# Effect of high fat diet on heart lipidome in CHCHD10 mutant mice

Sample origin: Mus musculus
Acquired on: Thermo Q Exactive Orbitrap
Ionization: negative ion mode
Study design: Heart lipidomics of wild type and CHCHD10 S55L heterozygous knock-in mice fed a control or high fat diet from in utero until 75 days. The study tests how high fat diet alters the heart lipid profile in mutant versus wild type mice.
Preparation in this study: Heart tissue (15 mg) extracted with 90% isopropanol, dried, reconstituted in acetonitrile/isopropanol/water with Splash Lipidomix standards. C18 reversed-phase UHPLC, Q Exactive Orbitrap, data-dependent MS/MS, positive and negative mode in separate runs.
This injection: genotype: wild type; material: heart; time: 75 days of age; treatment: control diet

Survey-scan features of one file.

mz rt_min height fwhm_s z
842.631 20.39 7.1e4 18 -
950.508 20.39 6.1e4 11 -
947.503 20.39 5.2e4 9 -
1277.847 20.39 5.0e4 9 1
801.977 20.39 4.5e4 8 -
938.552 20.41 4.4e5 12 1
841.573 20.41 2.0e5 12 -
862.537 20.41 1.6e5 12 -
955.542 20.41 1.5e5 13 1
783.635 20.41 1.1e5 8 1
766.576 20.41 9.3e4 13 1
979.637 20.41 9.1e4 18 1
990.513 20.41 8.0e4 8 -
904.526 20.41 5.8e4 12 -
1596.133 20.41 5.6e4 8 -
1550.186 20.41 4.3e4 6 -
965.511 20.41 4.3e4 22 -
911.652 20.43 4.4e5 25 1
863.555 20.43 3.6e5 14 1
914.551 20.43 2.3e5 12 1
860.600 20.43 9.5e4 12 1
928.526 20.43 8.2e4 15 -
807.588 20.43 8.2e4 7 -
908.532 20.43 7.3e4 12 -
930.526 20.43 5.9e4 16 -
903.529 20.43 5.0e4 12 -
868.646 20.45 3.0e5 9 1
809.601 20.45 1.0e5 7 1
1006.540 20.45 9.9e4 13 -
1368.119 20.45 8.1e4 7 1
1239.780 20.45 8.0e4 21 1
1023.528 20.45 6.0e4 9 -
954.527 20.45 6.0e4 12 -
820.551 20.45 5.7e4 14 -
934.656 20.46 1.7e5 11 1
931.542 20.46 6.3e4 16 -
751.622 20.46 6.1e4 8 -
982.540 20.46 4.8e4 23 1
678.530 20.48 5.4e5 8 1
564.535 20.48 2.3e5 8 1
709.459 20.48 6.3e4 8 1
972.530 20.48 4.4e4 11 1
737.570 20.48 4.4e4 7 -
890.728 20.48 4.4e4 5 -
724.521 20.50 1.4e5 9 1
689.403 20.50 7.8e4 8 1
727.376 20.50 4.3e4 7 -
595.543 20.52 1.6e5 9 1
905.567 20.52 8.3e4 8 -
957.562 20.52 5.8e4 8 -
662.574 20.54 2.4e5 15 1
1016.727 20.54 1.7e5 8 1
870.656 20.54 1.1e5 13 1
784.586 20.54 1.1e5 23 1
916.563 20.54 9.7e4 19 -
659.559 20.54 8.2e4 11 1
652.545 20.54 7.4e4 14 -
642.569 20.54 6.8e4 9 1
919.631 20.54 5.6e4 13 -
917.579 20.54 5.5e4 11 -
878.542 20.54 4.6e4 13 -
848.579 20.56 2.7e5 12 -
712.566 20.56 2.1e5 9 1
679.564 20.56 2.1e5 12 1
790.577 20.56 1.8e5 7 1
940.563 20.56 9.0e4 23 1
379.156 20.56 4.4e4 18 -
762.604 20.58 4.5e5 11 1
873.583 20.58 2.0e5 15 1
889.574 20.58 2.0e5 9 1
715.418 20.58 6.2e4 5 -
916.744 20.58 4.4e4 7 -
862.553 20.60 9.8e4 14 -
826.561 20.60 8.1e4 16 1
954.644 20.60 7.4e4 9 1
735.475 20.60 6.0e4 12 -
967.637 20.60 5.3e4 5 -
758.572 20.62 4.8e5 11 1
822.601 20.62 3.5e5 18 1
788.618 20.62 1.3e5 12 1
658.546 20.62 6.6e4 13 -
1007.700 20.62 5.7e4 9 -
877.630 20.64 5.4e5 11 1
990.711 20.64 5.2e5 9 1
590.551 20.64 2.3e5 11 1
996.616 20.64 1.5e5 11 1
945.615 20.64 1.4e5 9 1
813.539 20.64 1.3e5 12 1
695.548 20.64 1.2e5 12 1
809.589 20.64 9.0e4 9 -
777.637 20.64 8.0e4 11 -
680.584 20.64 6.5e4 9 1
675.536 20.64 6.5e4 12 -
918.592 20.64 6.0e4 8 -
706.583 20.64 5.7e4 8 -
944.706 20.64 5.2e4 9 -
1001.719 20.64 4.6e4 9 -
1447.966 20.64 4.5e4 54 -
1013.604 20.64 4.5e4 9 -
786.520 20.64 4.3e4 7 -
796.548 20.66 3.9e5 9 1
1384.877 20.66 3.3e5 9 1
850.610 20.66 2.4e5 12 -
936.670 20.66 1.5e5 11 1
770.533 20.66 1.4e5 12 1
841.571 20.66 1.3e5 10 -
845.650 20.66 9.6e4 7 -
1061.641 20.66 8.3e4 8 1
787.523 20.66 6.7e4 8 1
1595.219 20.66 6.4e4 7 -
932.625 20.66 6.3e4 9 -
1370.134 20.66 5.8e4 12 1
944.603 20.66 5.3e4 8 -
908.533 20.66 5.2e4 10 -
1044.610 20.66 4.9e4 6 -
678.563 20.66 4.9e4 8 -
920.596 20.66 4.4e4 7 -
774.582 20.68 2.3e5 10 1
851.614 20.68 2.2e5 10 1
872.684 20.68 2.0e5 8 1
688.589 20.68 2.0e5 13 1
987.636 20.68 1.6e5 9 1
909.644 20.68 1.3e5 9 -
692.341 20.68 1.0e5 10 1
800.620 20.68 8.4e4 14 1
1009.625 20.68 7.9e4 8 -
1508.145 20.68 6.4e4 6 -
1005.608 20.68 5.7e4 8 -
942.652 20.70 4.9e5 9 1
1591.253 20.70 3.7e5 7 1
941.637 20.70 2.0e5 10 -
902.610 20.70 1.6e5 10 1
1010.642 20.70 1.3e5 9 1
214.422 20.70 1.3e5 8 -
705.580 20.70 1.2e5 9 -
790.598 20.70 7.3e4 7 -
214.673 20.70 5.3e4 8 -
1559.162 20.70 5.0e4 6 -
817.597 20.70 4.7e4 6 -
767.579 20.70 4.6e4 11 -
299.259 20.70 4.6e4 71 -
993.651 20.72 5.1e5 9 1
1383.874 20.72 4.7e5 9 -
1541.240 20.72 2.0e5 8 1
998.754 20.72 1.3e5 12 1
864.565 20.72 1.2e5 11 -
1002.600 20.72 1.1e5 9 1
971.654 20.72 8.0e4 7 1
1055.623 20.72 7.2e4 7 -
959.644 20.72 6.8e4 9 -
842.577 20.72 6.7e4 6 -
1166.779 20.72 6.4e4 8 1
983.621 20.72 5.6e4 6 -
1448.969 20.72 5.4e4 9 -
901.699 20.72 4.3e4 7 -
870.623 20.74 4.1e5 13 1
910.655 20.74 2.8e5 9 -
819.662 20.74 1.5e5 10 1
650.951 20.74 9.3e4 69 -
846.667 20.76 2.9e5 10 -
863.688 20.76 2.2e5 8 1
750.582 20.76 1.7e5 12 1
1515.222 20.76 1.6e5 10 1
1192.777 20.76 8.1e4 7 -
481.333 20.76 4.7e4 13 -
649.515 20.76 4.6e4 16 -
920.677 20.76 4.4e4 5 -
1565.236 20.78 2.1e5 7 1
814.641 20.78 1.6e5 9 1
294.179 20.78 1.2e5 21 -
883.691 20.78 9.6e4 10 1
883.629 20.80 2.4e5 14 -
833.299 20.80 5.5e4 9 -
649.954 20.80 4.7e4 22 -
1589.233 20.80 4.5e4 10 -
915.626 20.82 3.2e5 19 -
704.561 20.82 2.6e5 7 -
961.620 20.82 2.3e5 13 1
207.918 20.82 2.0e5 10 -
972.741 20.82 1.7e5 13 1
891.621 20.82 1.3e5 14 -
831.030 20.82 9.8e4 9 1
208.169 20.82 9.1e4 10 -
990.635 20.82 5.6e4 12 -
242.176 20.82 5.5e4 25 -
894.623 20.83 2.8e5 11 1
912.671 20.83 2.6e5 14 -
976.586 20.83 1.4e5 13 1
979.590 20.83 1.2e5 10 1
945.640 20.83 1.1e5 9 1
1018.596 20.83 7.7e4 14 1
309.171 20.83 6.6e4 16 -
723.579 20.83 5.6e4 15 -
1097.829 20.83 5.0e4 9 1
782.600 20.85 2.6e5 14 -
1029.604 20.85 7.4e4 12 1
709.563 20.85 5.5e4 14 -
1051.597 20.85 4.5e4 11 -
889.619 20.87 2.9e5 15 1
870.666 20.87 9.9e4 9 1
1568.253 20.87 9.5e4 13 1
892.617 20.87 7.1e4 13 -
807.611 20.89 3.6e5 11 1
1542.240 20.89 1.7e5 8 1
816.592 20.89 1.2e5 11 -
983.609 20.89 1.0e5 14 -
776.622 20.89 7.2e4 21 -
798.561 20.89 6.9e4 25 -
843.591 20.89 5.6e4 27 -
974.596 20.89 5.5e4 11 -
1111.847 20.89 4.4e4 12 -
822.565 20.91 3.8e5 9 1
984.626 20.91 2.4e5 16 1
612.558 20.91 2.3e5 9 1
1163.751 20.91 2.0e5 19 1
629.548 20.91 1.9e5 8 1
1035.624 20.91 1.4e5 13 1
933.631 20.91 1.4e5 12 1
792.593 20.91 1.4e5 12 1
849.586 20.91 6.6e4 9 -
783.605 20.91 5.4e4 14 -
1040.727 20.91 4.4e4 13 1
833.614 20.93 2.0e5 26 -
839.556 20.93 1.4e5 12 -
1212.753 20.93 8.9e4 20 -
957.605 20.93 8.6e4 14 1
906.611 20.93 8.5e4 18 1
890.551 20.93 8.1e4 8 -
1010.642 20.93 8.0e4 12 -
1052.615 20.93 7.8e4 11 1
812.543 20.95 6.7e4 14 -
817.572 20.95 5.6e4 7 -
954.645 20.95 4.7e4 9 1
830.609 20.97 3.4e5 6 -
1001.613 20.97 5.5e4 19 1
788.547 20.97 4.8e4 15 -
769.624 20.99 1.5e5 9 1
1464.965 21.01 2.2e5 21 -
883.580 21.01 5.4e4 9 -
1559.251 21.01 4.5e4 6 -
614.529 21.03 4.6e5 8 1
848.618 21.03 3.6e5 8 1
866.592 21.03 1.6e5 12 1
692.545 21.03 1.3e5 7 1
835.584 21.03 1.0e5 11 1
925.554 21.03 7.1e4 12 1
870.565 21.03 5.8e4 20 1
856.553 21.03 4.9e4 8 -
934.579 21.03 4.5e4 12 -
756.588 21.05 6.4e5 20 1
840.576 21.05 5.2e5 11 1
857.566 21.05 2.7e5 11 1
872.580 21.05 2.7e5 11 1
673.574 21.05 2.7e5 19 1
726.582 21.05 2.4e5 19 1
908.562 21.05 1.4e5 11 1
907.695 21.05 1.3e5 13 1
676.589 21.05 9.5e4 18 1
824.576 21.05 8.7e4 18 1
693.579 21.05 8.5e4 8 1
940.567 21.05 7.7e4 11 1
862.553 21.05 7.6e4 9 -
1215.783 21.07 2.7e5 24 1
889.570 21.07 1.5e5 9 -
763.610 21.07 1.3e5 17 1
737.595 21.07 1.3e5 17 1
814.559 21.07 1.1e5 9 1
646.556 21.07 1.0e5 12 1
830.548 21.07 9.5e4 9 -
957.556 21.07 5.2e4 5 -
1486.947 21.07 4.9e4 21 -
1050.754 21.07 4.8e4 9 -
976.549 21.07 4.5e4 9 -
882.548 21.07 4.4e4 5 -
656.584 21.09 3.6e5 11 1
743.609 21.09 1.7e5 11 1
831.554 21.09 9.8e4 11 -
750.636 21.09 7.9e4 9 1
235.926 21.09 6.5e4 139 -
1004.727 21.11 1.3e5 11 1
928.682 21.11 1.0e5 9 1
877.686 21.11 9.3e4 6 -
889.744 21.11 7.2e4 9 1
1237.764 21.11 5.3e4 17 1
691.465 21.11 5.1e4 9 -
759.548 21.11 4.3e4 7 -
723.536 21.13 6.1e5 9 1
1463.960 21.13 2.4e5 24 -
1180.795 21.13 1.8e5 8 1
653.584 21.13 1.7e5 9 1
563.551 21.13 1.6e5 8 1
718.562 21.13 8.8e4 9 -
875.728 21.13 8.1e4 8 1
890.589 21.13 8.1e4 6 -
1031.733 21.13 7.7e4 11 1
709.553 21.13 7.4e4 11 -
1485.940 21.13 7.1e4 20 -
1461.945 21.13 6.8e4 26 -
944.667 21.13 6.2e4 9 -
743.580 21.13 5.4e4 11 -
1490.979 21.13 5.4e4 20 -
857.742 21.13 4.8e4 6 1
622.536 21.13 4.5e4 7 -
903.761 21.13 4.3e4 7 -
640.545 21.15 3.0e5 11 -
844.650 21.15 2.0e5 20 -
848.582 21.15 1.4e5 9 1
865.572 21.15 8.4e4 11 -
716.560 21.15 4.9e4 8 -
838.558 21.15 4.9e4 35 -
871.662 21.17 2.1e5 11 1
922.661 21.17 1.0e5 8 1
871.694 21.19 4.5e5 12 1
901.663 21.19 1.8e5 12 1
742.577 21.19 1.3e5 13 -
851.668 21.19 8.3e4 11 -
939.683 21.19 8.1e4 14 1
1462.949 21.19 6.2e4 9 -
918.656 21.19 4.9e4 9 -
613.565 21.19 4.8e4 13 -
834.680 21.21 5.9e5 11 1
789.626 21.21 8.6e4 15 -
719.564 21.23 6.8e4 11 -
877.705 21.25 3.0e5 11 1
896.643 21.25 3.0e5 9 1
930.654 21.27 5.7e5 11 1
981.652 21.27 5.1e5 12 1
818.630 21.27 4.4e5 9 1
785.650 21.27 4.1e5 11 1
858.625 21.27 3.0e5 12 1
998.642 21.27 2.2e5 12 1
856.624 21.27 2.1e5 8 1
947.645 21.27 1.9e5 9 1
986.756 21.27 1.1e5 11 1
975.635 21.27 1.1e5 11 1
1066.628 21.27 9.6e4 13 1
971.623 21.27 9.0e4 13 1
997.627 21.27 8.2e4 11 -
703.569 21.27 8.1e4 11 1
686.577 21.27 6.7e4 9 -
959.658 21.27 5.5e4 11 1
988.612 21.27 5.5e4 12 1
1032.618 21.27 5.5e4 12 1
211.422 21.27 5.4e4 11 -
782.653 21.27 4.9e4 6 -
675.667 21.27 4.7e4 15 -
946.630 21.27 4.4e4 12 -
903.636 21.29 2.6e5 12 1
1049.640 21.29 1.7e5 10 1
929.637 21.29 1.6e5 11 -
920.626 21.29 1.2e5 12 1
990.604 21.29 7.9e4 11 1
1015.631 21.29 7.3e4 9 1
1117.628 21.29 5.7e4 12 1
1489.975 21.29 5.4e4 28 -
965.638 21.29 4.8e4 9 -
1065.616 21.29 4.6e4 10 -
1058.593 21.29 4.4e4 11 -
1165.768 21.31 8.1e4 21 1
1043.625 21.31 4.9e4 12 1
249.978 21.33 1.3e5 167 -
1039.612 21.33 4.3e4 12 -
830.609 21.35 3.5e5 10 1
1055.735 21.35 1.1e5 12 1
893.669 21.35 1.0e5 10 1
717.601 21.35 8.1e4 10 1
601.897 21.35 7.2e4 20 -
726.628 21.35 5.8e4 11 -
768.594 21.35 5.1e4 12 -
820.647 21.37 6.2e5 10 1
634.882 21.37 2.8e5 19 1
874.597 21.37 1.9e5 10 1
602.892 21.37 1.6e5 15 1
769.354 21.37 1.1e5 7 -
962.689 21.37 1.1e5 11 1
891.588 21.37 7.5e4 11 1
271.055 21.37 7.0e4 85 -
888.633 21.37 6.4e4 10 -
756.356 21.37 5.5e4 8 -
942.584 21.37 4.7e4 8 -
570.902 21.37 4.5e4 18 -
716.598 21.37 4.5e4 10 -
633.886 21.39 1.3e5 15 -
632.887 21.39 1.1e5 15 -
600.897 21.39 6.8e4 18 -
754.358 21.39 6.3e4 8 -
782.371 21.41 9.0e4 7 1
780.374 21.41 7.6e4 7 1
848.618 21.45 4.8e4 8 -
396.146 21.47 6.4e4 19 -
1139.754 21.47 6.2e4 9 1
893.606 21.47 4.8e4 25 -
808.623 21.49 4.5e5 12 1
786.604 21.49 1.6e5 9 1
876.614 21.49 6.1e4 9 -
1018.742 21.50 2.1e5 8 1
1031.732 21.50 7.1e4 9 1
1100.772 21.50 5.5e4 7 1
740.600 21.50 4.4e4 7 -
592.566 21.52 5.6e5 8 1
